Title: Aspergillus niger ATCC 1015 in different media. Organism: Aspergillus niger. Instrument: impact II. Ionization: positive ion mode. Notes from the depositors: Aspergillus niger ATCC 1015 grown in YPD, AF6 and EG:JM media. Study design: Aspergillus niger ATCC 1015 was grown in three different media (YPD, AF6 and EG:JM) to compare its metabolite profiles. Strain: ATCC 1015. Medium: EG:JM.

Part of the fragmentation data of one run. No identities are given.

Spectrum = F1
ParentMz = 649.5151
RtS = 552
Peak m/z  Abund
151.092   68
220.127   999
221.130   124
318.239   526
319.243   141
334.232   127
336.250   1000
337.253   198
350.230   53
352.245   70

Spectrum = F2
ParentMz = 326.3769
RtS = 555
Peak m/z  Abund
184.202   20
186.217   221
187.221   31
311.293   9
326.377   1000

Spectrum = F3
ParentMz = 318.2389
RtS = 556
Peak m/z  Abund
137.091   302
155.102   666
156.106   429
170.007   688
172.128   385
219.171   850
219.914   297
255.230   1000
256.232   295
318.238   363

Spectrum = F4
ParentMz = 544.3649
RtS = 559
Peak m/z  Abund
134.040   243
157.096   294
173.091   444
175.107   608
215.124   787
283.261   1000
284.264   229
318.239   345
377.320   389
542.444   294

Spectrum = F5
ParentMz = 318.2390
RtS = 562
Peak m/z  Abund
116.066   383
121.095   115
134.075   95
154.997   76
155.100   100
219.171   212
255.229   1000
256.233   211
298.272   315
318.239   708

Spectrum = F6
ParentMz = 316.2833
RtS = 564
Peak m/z  Abund
116.066   34
135.111   40
145.096   27
155.102   54
219.171   67
254.245   28
255.230   1000
256.232   167
298.273   334
299.275   67

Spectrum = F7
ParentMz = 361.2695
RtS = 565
Peak m/z  Abund
135.111   227
161.127   229
181.155   324
194.110   406
261.218   310
283.263   686
284.264   285
318.239   523
320.256   450
358.346   1000

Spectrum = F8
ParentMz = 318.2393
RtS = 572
Peak m/z  Abund
133.095   140
133.926   149
203.138   177
219.172   217
220.175   141
233.853   156
255.230   1000
298.273   248
314.341   163
318.239   686

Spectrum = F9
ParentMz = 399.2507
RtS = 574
Peak m/z  Abund
118.083   19
146.077   46
164.087   25
199.070   23
283.261   333
284.264   63
296.294   24
311.293   1000
312.297   211
313.298   26

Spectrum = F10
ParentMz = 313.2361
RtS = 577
Peak m/z  Abund
247.203   612
255.230   245
261.219   375
275.198   720
277.214   846
279.230   885
293.209   1000
293.245   213
294.213   242
295.224   418

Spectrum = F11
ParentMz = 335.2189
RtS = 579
Peak m/z  Abund
164.870   250
168.134   207
203.138   252
206.111   588
220.128   1000
240.265   352
245.222   249
249.829   260
277.836   230
295.273   234

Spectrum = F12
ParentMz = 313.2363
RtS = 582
Peak m/z  Abund
133.096   203
147.111   209
149.091   165
153.085   197
155.102   279
165.123   167
169.118   1000
179.138   170
247.203   952
255.230   437

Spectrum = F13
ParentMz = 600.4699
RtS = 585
Peak m/z  Abund
133.080   131
177.108   197
215.124   661
290.207   162
311.293   1000
312.297   157
318.239   456
319.242   52
320.251   94
415.250   74

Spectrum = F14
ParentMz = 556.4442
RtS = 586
Peak m/z  Abund
133.080   918
177.108   1000
201.108   353
220.127   199
311.294   833
312.295   304
320.254   187
327.200   208
340.319   572
371.227   527

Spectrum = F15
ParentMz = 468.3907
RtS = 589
Peak m/z  Abund
133.080   494
155.102   722
170.113   1000
172.128   420
177.109   238
245.223   252
263.234   254
283.173   480
296.257   368
368.352   339

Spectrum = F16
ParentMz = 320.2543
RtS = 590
Peak m/z  Abund
140.982   233
155.991   162
165.122   173
172.857   204
175.109   183
194.023   374
219.170   1000
255.230   302
301.143   367
318.238   615

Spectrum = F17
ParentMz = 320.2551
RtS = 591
Peak m/z  Abund
166.027   274
172.857   271
194.023   1000
219.171   402
235.848   245
255.229   564
256.231   609
301.141   381
318.241   352
318.316   265

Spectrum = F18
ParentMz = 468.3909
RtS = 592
Peak m/z  Abund
133.081   163
155.102   314
170.113   1000
172.128   329
194.111   218
227.197   220
245.223   220
263.234   359
279.231   204
280.261   253

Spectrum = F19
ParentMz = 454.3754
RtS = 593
Peak m/z  Abund
133.080   358
155.103   440
156.097   770
170.113   322
227.197   574
263.234   481
277.215   468
280.261   527
318.240   294
452.483   1000

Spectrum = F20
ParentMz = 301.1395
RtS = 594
Peak m/z  Abund
121.095   483
133.097   616
135.114   427
149.127   390
151.106   361
161.127   471
165.975   1000
169.117   432
172.856   461
212.234   842

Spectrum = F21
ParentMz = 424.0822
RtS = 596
Peak m/z  Abund
149.019   416
221.958   1000
227.198   513
239.146   129
239.969   162
248.946   318
256.261   396
266.956   229
309.277   153
324.325   705

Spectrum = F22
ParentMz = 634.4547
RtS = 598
Peak m/z  Abund
133.081   156
165.086   110
177.108   190
209.113   118
247.203   456
291.230   746
292.233   143
318.239   1000
319.242   212
336.250   171

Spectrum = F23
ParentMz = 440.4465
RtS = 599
Peak m/z  Abund
157.117   62
169.014   36
170.149   43
213.182   35
227.198   120
228.265   54
349.170   43
351.185   52
366.373   32
440.447   1000

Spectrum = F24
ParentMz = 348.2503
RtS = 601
Peak m/z  Abund
227.198   378
236.123   124
245.058   147
247.075   1000
248.122   119
265.086   188
283.260   148
291.066   640
292.067   179
302.245   312

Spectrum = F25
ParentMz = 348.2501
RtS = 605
Peak m/z  Abund
121.098   318
137.102   523
155.102   370
219.171   854
245.061   349
247.074   817
283.260   418
291.066   862
302.243   1000
309.076   451

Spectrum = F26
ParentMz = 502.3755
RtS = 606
Peak m/z  Abund
165.086   67
228.228   68
239.234   99
247.203   181
256.261   80
266.282   419
267.286   84
268.298   1000
269.302   87
291.230   151

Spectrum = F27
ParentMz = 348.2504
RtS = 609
Peak m/z  Abund
137.102   399
155.102   498
222.106   240
236.122   477
247.075   1000
248.124   284
283.261   274
284.264   288
291.069   414
302.244   599

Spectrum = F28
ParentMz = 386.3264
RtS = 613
Peak m/z  Abund
120.061   216
212.234   103
296.329   126
311.293   1000
312.295   210
313.300   56
324.326   46
327.077   201
328.080   39
384.419   50

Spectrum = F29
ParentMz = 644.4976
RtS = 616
Peak m/z  Abund
133.080   93
177.108   90
263.235   46
280.262   54
302.244   181
318.240   1000
319.243   189
320.253   73
334.235   53
336.250   45

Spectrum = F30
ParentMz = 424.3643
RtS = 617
Peak m/z  Abund
133.081   336
177.108   125
226.250   176
239.146   325
256.261   215
282.313   140
298.309   326
324.325   401
354.372   1000
355.377   111

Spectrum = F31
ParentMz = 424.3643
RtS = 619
Peak m/z  Abund
133.080   42
172.129   50
177.107   50
195.119   31
239.146   1000
240.150   104
324.325   95
354.373   96
407.336   149
422.325   38

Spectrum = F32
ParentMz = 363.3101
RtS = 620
Peak m/z  Abund
133.081   112
147.113   122
175.143   111
194.112   236
206.112   107
318.240   399
319.241   121
320.255   1000
321.260   279
327.269   150

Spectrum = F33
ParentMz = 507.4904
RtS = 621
Peak m/z  Abund
219.207   340
220.211   66
237.218   286
254.245   1000
255.249   167
256.261   124
266.282   209
268.298   800
269.301   148
504.516   67

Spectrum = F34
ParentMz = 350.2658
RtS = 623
Peak m/z  Abund
137.101   271
150.083   223
155.102   864
156.106   291
172.128   285
194.111   1000
227.197   197
234.109   212
236.122   283
276.153   260

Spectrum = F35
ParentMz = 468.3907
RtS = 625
Peak m/z  Abund
133.080   1000
154.118   471
157.118   702
170.113   624
171.145   506
177.108   611
213.182   284
227.196   375
277.214   290
283.174   515

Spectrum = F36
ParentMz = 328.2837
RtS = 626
Peak m/z  Abund
121.096   508
135.112   737
149.127   806
163.144   611
177.159   304
240.265   893
247.239   839
265.250   628
282.278   1000
326.377   516

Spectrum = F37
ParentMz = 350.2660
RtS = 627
Peak m/z  Abund
137.101   707
155.101   318
173.128   258
194.110   1000
210.106   381
220.127   280
222.108   383
236.122   490
248.127   264
304.262   502

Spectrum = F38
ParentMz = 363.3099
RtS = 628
Peak m/z  Abund
194.112   157
225.040   90
244.154   98
256.262   104
268.297   93
316.224   95
318.240   235
320.256   1000
321.258   204
360.362   104

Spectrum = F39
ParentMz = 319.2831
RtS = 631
Peak m/z  Abund
133.924   247
135.921   220
170.007   242
219.172   768
233.851   207
255.230   1000
256.232   359
256.261   273
298.272   254
317.192   244

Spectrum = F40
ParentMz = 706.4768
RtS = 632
Peak m/z  Abund
133.081   544
165.086   129
177.108   521
205.103   223
247.203   618
291.230   1000
292.233   224
318.239   146
366.261   236
706.476   138

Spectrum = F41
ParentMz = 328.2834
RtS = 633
Peak m/z  Abund
121.096   481
135.112   654
139.106   452
149.128   534
186.217   369
240.266   514
247.238   481
265.250   423
282.277   720
326.378   1000

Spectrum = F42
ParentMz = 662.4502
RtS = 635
Peak m/z  Abund
133.080   404
177.108   455
220.127   261
247.203   553
291.230   1000
318.239   594
350.266   247
366.261   339
495.267   391
551.330   253

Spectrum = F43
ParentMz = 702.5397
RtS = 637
Peak m/z  Abund
133.081   1000
175.091   183
177.108   924
205.104   250
221.135   307
247.203   492
291.231   837
318.239   401
364.246   269
503.308   326

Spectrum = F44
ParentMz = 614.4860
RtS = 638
Peak m/z  Abund
133.080   846
165.086   176
177.108   929
221.135   188
247.203   404
291.230   715
318.239   1000
319.243   223
371.228   144
415.255   382

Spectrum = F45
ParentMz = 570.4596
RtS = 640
Peak m/z  Abund
133.080   1000
165.087   221
177.108   970
221.135   217
247.203   595
284.294   223
291.230   713
327.200   241
371.227   620
403.233   166

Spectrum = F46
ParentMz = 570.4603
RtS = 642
Peak m/z  Abund
133.081   1000
165.086   129
177.108   949
221.135   164
247.203   377
284.293   175
291.230   535
327.200   172
371.228   541
504.516   138

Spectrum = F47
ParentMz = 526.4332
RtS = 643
Peak m/z  Abund
133.081   1000
165.087   124
177.108   749
239.146   173
247.203   229
283.174   201
291.230   295
327.201   710
328.204   111
359.206   117

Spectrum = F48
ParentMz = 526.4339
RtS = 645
Peak m/z  Abund
133.081   1000
165.086   160
177.108   852
209.113   145
239.146   157
247.203   358
283.173   226
291.230   359
327.201   754
359.206   200

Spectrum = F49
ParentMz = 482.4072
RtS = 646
Peak m/z  Abund
133.081   971
177.108   660
195.119   153
223.060   289
239.146   272
247.203   129
281.049   246
283.173   1000
291.229   133
480.516   943

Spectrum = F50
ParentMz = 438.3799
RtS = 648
Peak m/z  Abund
133.081   999
134.084   93
151.092   136
154.118   78
165.086   54
171.145   76
177.108   345
195.118   323
239.146   1000
240.150   101

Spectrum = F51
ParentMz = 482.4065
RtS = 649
Peak m/z  Abund
133.081   350
165.086   111
177.108   287
239.146   130
247.203   136
277.214   63
283.174   349
291.231   117
315.179   95
480.515   1000

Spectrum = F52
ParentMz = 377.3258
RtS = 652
Peak m/z  Abund
133.081   352
137.103   448
155.988   202
177.108   286
190.082   662
195.118   1000
210.106   202
332.219   955
333.221   214
336.248   238

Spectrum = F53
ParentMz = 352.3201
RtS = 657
Peak m/z  Abund
121.097   310
135.111   396
137.103   325
153.123   434
163.143   295
194.111   500
204.083   1000
236.122   448
248.123   417
335.293   332

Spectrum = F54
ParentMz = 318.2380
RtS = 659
Peak m/z  Abund
133.925   169
135.111   267
147.111   150
170.007   151
172.129   145
219.171   355
255.230   1000
256.234   201
256.260   195
318.239   608

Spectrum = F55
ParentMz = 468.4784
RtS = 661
Peak m/z  Abund
226.250   1000
227.253   164
241.213   340
244.261   312
254.282   512
255.285   112
269.246   565
270.249   123
272.293   185
468.479   266

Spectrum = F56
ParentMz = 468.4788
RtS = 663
Peak m/z  Abund
226.250   1000
227.253   175
241.213   277
244.261   292
254.282   558
255.285   89
269.245   511
270.248   104
272.293   171
468.479   254

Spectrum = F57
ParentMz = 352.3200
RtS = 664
Peak m/z  Abund
123.112   507
137.102   1000
159.112   552
234.107   615
236.123   822
248.123   624
254.866   501
293.210   521
349.180   573
350.231   781

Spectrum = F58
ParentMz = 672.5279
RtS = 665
Peak m/z  Abund
133.080   747
177.108   1000
221.135   358
302.244   567
318.239   596
334.233   388
350.229   256
364.247   282
366.261   485
459.282   370

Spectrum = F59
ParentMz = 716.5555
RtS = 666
Peak m/z  Abund
133.080   926
177.108   1000
194.111   190
221.134   225
265.162   130
302.243   135
318.240   318
366.263   168
424.453   129
503.309   222

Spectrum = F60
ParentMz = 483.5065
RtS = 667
Peak m/z  Abund
133.081   71
177.108   45
226.250   70
256.261   58
277.215   55
283.173   48
283.262   48
480.515   1000
481.519   388
483.507   457

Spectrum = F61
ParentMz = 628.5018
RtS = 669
Peak m/z  Abund
133.081   346
177.107   286
195.134   104
279.229   83
280.262   80
318.240   1000
319.242   183
334.235   176
336.250   166
415.254   166

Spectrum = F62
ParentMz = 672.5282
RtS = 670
Peak m/z  Abund
133.081   1000
177.108   839
221.134   263
302.244   603
318.239   762
334.234   284
350.229   265
364.244   252
366.261   421
459.282   359

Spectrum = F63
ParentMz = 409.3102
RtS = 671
Peak m/z  Abund
133.081   436
156.133   1000
169.014   387
172.165   560
194.111   289
195.118   388
256.261   915
285.183   489
316.223   253
327.077   757

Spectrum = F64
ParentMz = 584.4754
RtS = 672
Peak m/z  Abund
133.081   956
177.108   1000
221.135   168
256.261   169
283.173   134
288.251   125
290.208   150
318.239   274
327.200   217
371.227   776

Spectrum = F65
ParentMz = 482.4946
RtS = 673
Peak m/z  Abund
226.250   1000
227.253   165
244.261   322
245.264   54
254.282   23
255.229   13
283.261   562
284.265   114
480.515   101
482.495   243

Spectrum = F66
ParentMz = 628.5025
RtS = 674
Peak m/z  Abund
133.081   146
177.108   130
195.134   129
279.230   67
280.262   73
318.239   1000
319.242   163
332.219   77
334.235   172
336.251   153

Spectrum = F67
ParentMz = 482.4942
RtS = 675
Peak m/z  Abund
226.250   1000
227.253   156
244.261   315
245.264   56
254.282   19
283.261   561
284.265   110
285.268   13
480.515   99
482.495   232

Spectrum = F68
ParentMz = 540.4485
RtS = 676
Peak m/z  Abund
133.081   962
177.108   759
210.107   167
239.147   151
256.261   1000
257.264   231
282.277   494
283.174   214
283.262   136
327.200   840

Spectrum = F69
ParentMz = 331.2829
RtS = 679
Peak m/z  Abund
121.096   310
149.127   301
155.101   238
165.123   361
179.138   432
206.111   550
220.128   1000
239.234   484
240.266   268
282.277   409

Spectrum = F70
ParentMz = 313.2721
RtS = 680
Peak m/z  Abund
135.111   278
149.091   386
155.102   317
165.123   219
169.118   243
179.139   485
247.203   1000
255.230   743
256.261   366
275.197   289

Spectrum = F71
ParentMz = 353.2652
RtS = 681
Peak m/z  Abund
135.112   316
194.111   892
208.126   301
222.105   429
234.107   329
236.122   1000
248.123   712
276.156   319
339.205   268
350.230   519

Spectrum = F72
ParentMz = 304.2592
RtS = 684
Peak m/z  Abund
121.095   291
131.079   147
133.059   153
149.128   150
179.103   174
183.998   232
212.234   1000
213.238   220
302.210   154
302.267   266

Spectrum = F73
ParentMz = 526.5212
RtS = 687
Peak m/z  Abund
133.081   31
268.298   36
270.277   874
271.281   162
283.261   738
284.265   143
288.287   44
506.531   65
507.534   25
526.521   1000

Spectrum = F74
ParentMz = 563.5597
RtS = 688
Peak m/z  Abund
163.144   29
247.239   276
248.243   52
265.251   267
266.254   51
266.282   28
282.277   1000
283.281   193
284.291   56
504.515   28

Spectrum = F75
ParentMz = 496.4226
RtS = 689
Peak m/z  Abund
177.108   63
280.261   98
283.173   758
284.177   101
285.278   62
479.396   1000
480.399   274
481.402   58
494.530   97
496.422   442

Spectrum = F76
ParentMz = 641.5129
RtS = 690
Peak m/z  Abund
155.102   460
170.113   296
172.128   247
220.127   397
245.224   488
263.235   701
279.231   266
280.262   763
283.261   292
318.239   1000

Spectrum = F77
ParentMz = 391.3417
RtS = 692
Peak m/z  Abund
133.081   286
149.018   287
151.092   340
156.133   555
158.149   1000
195.118   640
256.261   442
302.246   274
388.392   366
389.251   390

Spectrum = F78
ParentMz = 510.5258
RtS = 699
Peak m/z  Abund
226.250   1000
254.282   947
268.298   673
272.293   303
283.261   505
311.293   534
506.531   468
507.535   448
508.545   328
510.526   747

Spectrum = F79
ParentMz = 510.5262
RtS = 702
Peak m/z  Abund
226.250   1000
254.282   757
268.298   805
269.301   316
283.261   400
311.293   507
506.531   565
507.535   563
508.545   377
510.526   651

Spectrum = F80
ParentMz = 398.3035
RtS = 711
Peak m/z  Abund
142.117   213
156.133   464
158.149   1000
256.260   260
283.261   481
284.293   145
311.293   803
312.295   251
396.383   206
396.420   842

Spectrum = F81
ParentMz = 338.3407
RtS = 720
Peak m/z  Abund
121.096   333
135.111   357
149.128   313
206.112   564
220.128   1000
261.220   315
278.246   504
280.261   327
295.273   477
336.251   531

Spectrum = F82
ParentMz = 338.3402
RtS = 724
Peak m/z  Abund
121.096   387
135.112   319
153.123   417
169.117   305
206.111   446
220.127   1000
240.230   375
278.246   465
280.261   316
295.272   303

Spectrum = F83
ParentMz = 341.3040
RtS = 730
Peak m/z  Abund
121.096   175
135.112   142
147.111   158
149.127   150
161.128   157
240.229   171
245.223   181
283.262   200
284.293   1000
285.297   138

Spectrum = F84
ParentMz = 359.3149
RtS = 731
Peak m/z  Abund
123.112   934
135.112   537
149.128   718
155.101   845
169.118   744
275.199   776
277.215   562
318.238   1000
341.304   653
357.259   520

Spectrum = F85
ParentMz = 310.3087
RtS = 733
Peak m/z  Abund
121.096   502
125.091   228
135.112   680
139.107   250
149.127   472
163.143   270
247.203   507
268.298   1000
269.301   191
310.309   162

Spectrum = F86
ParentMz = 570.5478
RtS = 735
Peak m/z  Abund
133.080   28
177.108   21
266.282   20
283.261   1000
284.264   208
284.293   49
285.267   25
311.293   747
312.296   163
570.548   137

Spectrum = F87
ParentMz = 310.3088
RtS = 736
Peak m/z  Abund
121.096   424
135.111   621
139.106   307
149.127   539
163.144   274
165.123   252
169.118   247
247.203   1000
268.298   700
270.277   348

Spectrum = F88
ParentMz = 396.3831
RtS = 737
Peak m/z  Abund
156.133   396
157.137   50
158.149   1000
159.152   104
256.261   526
257.264   87
311.293   98
393.209   46
394.367   47
396.383   274

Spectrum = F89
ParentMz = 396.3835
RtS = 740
Peak m/z  Abund
156.133   287
157.137   35
158.149   1000
159.153   96
228.229   27
256.261   587
257.264   104
311.293   46
393.209   34
396.384   288

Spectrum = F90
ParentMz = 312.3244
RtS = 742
Peak m/z  Abund
121.096   166
135.111   145
155.102   140
179.138   137
247.203   494
255.229   165
256.261   287
268.297   198
270.276   183
312.324   1000

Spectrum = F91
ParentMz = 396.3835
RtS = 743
Peak m/z  Abund
123.112   12
156.133   64
158.149   1000
159.152   97
228.229   15
239.233   11
256.261   343
257.264   60
396.384   277

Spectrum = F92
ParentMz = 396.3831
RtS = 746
Peak m/z  Abund
123.112   14
156.133   63
158.149   1000
159.152   108
228.229   13
256.261   350
257.264   70
311.293   17
393.209   12
396.384   295

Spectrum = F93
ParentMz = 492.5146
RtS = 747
Peak m/z  Abund
239.234   39
242.244   29
242.281   50
254.282   738
255.285   124
256.261   68
268.298   343
269.301   72
478.500   32
492.515   1000

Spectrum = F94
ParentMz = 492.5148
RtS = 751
Peak m/z  Abund
225.218   24
239.234   47
242.281   32
254.282   790
255.285   148
256.261   77
268.298   324
269.301   63
478.500   29
492.515   1000

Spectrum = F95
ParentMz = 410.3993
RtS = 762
Peak m/z  Abund
128.138   30
156.133   208
157.136   29
170.149   30
172.165   1000
173.168   130
174.144   120
256.260   63
366.373   48
410.400   152

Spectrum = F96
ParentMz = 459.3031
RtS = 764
Peak m/z  Abund
235.049   394
236.052   58
291.113   993
292.116   194
347.176   934
348.180   205
455.494   69
457.279   100
457.314   109
457.351   1000

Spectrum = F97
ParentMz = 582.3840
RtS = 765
Peak m/z  Abund
122.091   358
124.082   562
133.080   173
177.108   228
298.309   701
311.293   646
474.314   401
530.378   175
579.353   1000
580.356   326

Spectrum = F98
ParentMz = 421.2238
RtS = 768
Peak m/z  Abund
133.080   71
184.165   203
184.202   366
185.205   70
186.181   261
239.146   76
256.261   465
341.265   1000
342.269   196
419.277   208

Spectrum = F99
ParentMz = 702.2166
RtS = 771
Peak m/z  Abund
177.108   157
223.061   422
281.050   308
291.230   205
341.018   349
355.070   1000
356.070   289
357.067   269
359.029   176
429.089   158

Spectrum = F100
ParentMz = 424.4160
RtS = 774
Peak m/z  Abund
133.080   15
184.165   41
184.201   18
186.181   1000
187.184   119
195.119   20
256.261   108
257.263   21
341.265   35
424.416   105

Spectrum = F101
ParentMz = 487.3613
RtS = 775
Peak m/z  Abund
133.081   19
210.106   33
254.282   28
483.368   29
483.523   77
484.372   28
485.309   21
485.348   46
485.382   65
487.362   1000

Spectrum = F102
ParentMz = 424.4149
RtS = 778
Peak m/z  Abund
133.080   74
177.108   51
184.023   48
184.166   95
186.181   1000
187.184   109
239.147   54
256.261   294
341.267   55
424.417   101

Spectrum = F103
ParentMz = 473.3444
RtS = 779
Peak m/z  Abund
238.250   55
240.266   156
256.261   20
268.298   52
270.241   20
347.176   27
471.295   39
471.331   95
471.367   34
473.347   1000

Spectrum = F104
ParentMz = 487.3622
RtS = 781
Peak m/z  Abund
210.106   26
254.282   33
268.299   10
291.229   9
483.526   119
484.524   17
485.309   17
485.348   37
485.383   64
487.363   1000

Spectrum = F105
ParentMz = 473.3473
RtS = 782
Peak m/z  Abund
238.250   70
239.233   18
240.266   168
256.261   28
268.298   58
270.241   20
471.294   41
471.331   96
471.367   25
473.346   1000

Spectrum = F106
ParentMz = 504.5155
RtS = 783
Peak m/z  Abund
239.234   72
256.261   79
264.266   14
266.282   169
267.286   32
268.298   1000
269.301   175
394.404   15
408.421   15
504.516   47

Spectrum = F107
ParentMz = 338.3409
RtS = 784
Peak m/z  Abund
121.096   509
135.112   1000
149.128   500
153.123   492
163.143   314
220.128   296
295.273   234
296.329   425
336.249   281
338.341   310

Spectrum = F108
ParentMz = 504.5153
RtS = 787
Peak m/z  Abund
239.234   83
256.261   96
264.267   27
266.282   368
267.286   71
268.298   1000
269.301   174
394.405   18
408.421   19
504.516   98

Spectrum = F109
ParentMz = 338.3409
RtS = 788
Peak m/z  Abund
121.096   551
135.112   851
149.128   393
163.144   530
220.127   1000
233.222   528
251.234   356
261.219   484
296.330   558
336.251   428

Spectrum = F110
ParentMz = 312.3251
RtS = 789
Peak m/z  Abund
133.095   20
147.111   19
155.102   20
161.128   19
165.122   28
169.118   22
179.138   28
247.203   124
255.230   51
312.325   1000

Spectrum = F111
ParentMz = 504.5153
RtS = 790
Peak m/z  Abund
239.234   83
256.261   103
264.266   35
266.282   433
267.286   81
268.298   1000
269.301   169
394.404   20
408.421   20
504.516   114

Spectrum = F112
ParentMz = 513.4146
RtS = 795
Peak m/z  Abund
133.080   49
177.107   38
269.301   45
270.304   45
327.201   42
341.305   48
509.546   192
510.552   72
511.399   29
513.415   1000

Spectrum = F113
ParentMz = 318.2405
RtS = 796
Peak m/z  Abund
170.006   511
183.998   290
185.031   241
212.054   371
240.087   260
255.228   979
256.232   297
310.182   399
315.177   1000
318.239   941

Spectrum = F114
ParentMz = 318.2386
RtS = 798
Peak m/z  Abund
135.113   209
155.991   334
212.054   384
226.072   205
226.213   196
255.229   439
310.180   186
315.177   497
316.209   244
318.239   1000

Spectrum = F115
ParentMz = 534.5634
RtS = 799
Peak m/z  Abund
239.234   46
256.261   49
268.298   59
294.314   36
296.329   630
297.333   135
298.272   38
531.389   493
532.392   185
534.563   1000

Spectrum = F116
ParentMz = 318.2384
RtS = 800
Peak m/z  Abund
155.992   222
170.005   226
183.996   288
198.039   307
212.053   301
224.054   225
240.061   256
255.228   1000
315.175   558
318.239   981

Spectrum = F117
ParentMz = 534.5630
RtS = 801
Peak m/z  Abund
239.234   47
254.282   25
256.261   45
268.298   71
280.261   32
296.329   579
297.333   130
531.389   452
532.392   175
534.563   1000

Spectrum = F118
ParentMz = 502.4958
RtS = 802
Peak m/z  Abund
239.234   87
256.261   102
264.267   72
266.282   407
267.286   75
268.298   1000
269.301   98
394.404   26
408.421   23
422.436   23
